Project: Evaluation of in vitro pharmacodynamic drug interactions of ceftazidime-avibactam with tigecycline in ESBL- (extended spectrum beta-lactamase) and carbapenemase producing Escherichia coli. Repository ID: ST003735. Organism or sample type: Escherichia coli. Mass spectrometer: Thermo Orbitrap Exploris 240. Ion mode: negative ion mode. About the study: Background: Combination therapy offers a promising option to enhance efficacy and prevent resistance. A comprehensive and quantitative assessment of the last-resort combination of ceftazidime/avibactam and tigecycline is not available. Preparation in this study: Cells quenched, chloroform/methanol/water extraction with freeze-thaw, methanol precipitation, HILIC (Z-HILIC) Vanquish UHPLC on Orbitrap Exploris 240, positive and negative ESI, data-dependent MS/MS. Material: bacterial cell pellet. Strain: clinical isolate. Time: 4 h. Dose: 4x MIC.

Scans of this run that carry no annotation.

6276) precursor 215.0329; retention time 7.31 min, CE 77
peakList = [
    (91.8666, 17),
    (112.8464, 16),
    (112.9234, 100),
    (154.9480, 25),
    (197.0269, 20),
    (197.1186, 26)
]

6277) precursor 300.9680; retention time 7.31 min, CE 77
peakList = [
    (63.9825, 5),
    (68.3259, 6),
    (83.6971, 6),
    (85.1934, 6),
    (92.9282, 9),
    (104.6584, 6),
    (282.9583, 100)
]

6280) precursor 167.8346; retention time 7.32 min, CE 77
peakList = [
    (72.9295, 1),
    (132.8681, 10),
    (164.0350, 1),
    (167.8347, 100)
]

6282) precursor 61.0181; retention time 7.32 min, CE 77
peakList = [
    (61.0182, 100)
]

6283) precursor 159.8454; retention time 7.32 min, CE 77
peakList = [
    (58.0300, 18),
    (61.9885, 100),
    (118.0513, 6),
    (159.8455, 94)
]

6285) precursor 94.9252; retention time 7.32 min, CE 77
peakList = [
    (60.6024, 4),
    (76.9704, 10),
    (94.9253, 100)
]

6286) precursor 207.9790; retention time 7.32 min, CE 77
peakList = [
    (110.9263, 33),
    (187.9971, 4),
    (190.0134, 10),
    (207.9792, 100)
]

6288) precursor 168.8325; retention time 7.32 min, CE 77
peakList = [
    (42.7788, 1),
    (124.4208, 1),
    (126.9041, 2),
    (168.8363, 100)
]

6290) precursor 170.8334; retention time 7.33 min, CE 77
peakList = [
    (111.1143, 1),
    (128.9013, 1),
    (170.8335, 100)
]

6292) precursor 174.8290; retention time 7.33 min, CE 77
peakList = [
    (52.2750, 1),
    (78.9588, 1),
    (103.6202, 1),
    (156.9440, 4),
    (174.8285, 100)
]

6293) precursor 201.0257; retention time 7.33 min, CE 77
peakList = [
    (59.0139, 100),
    (88.0630, 2),
    (157.0359, 6),
    (164.8341, 2),
    (201.0255, 6)
]

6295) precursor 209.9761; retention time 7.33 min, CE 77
peakList = [
    (61.9886, 20),
    (63.0366, 6),
    (112.9233, 31),
    (114.0564, 7),
    (209.9762, 100)
]
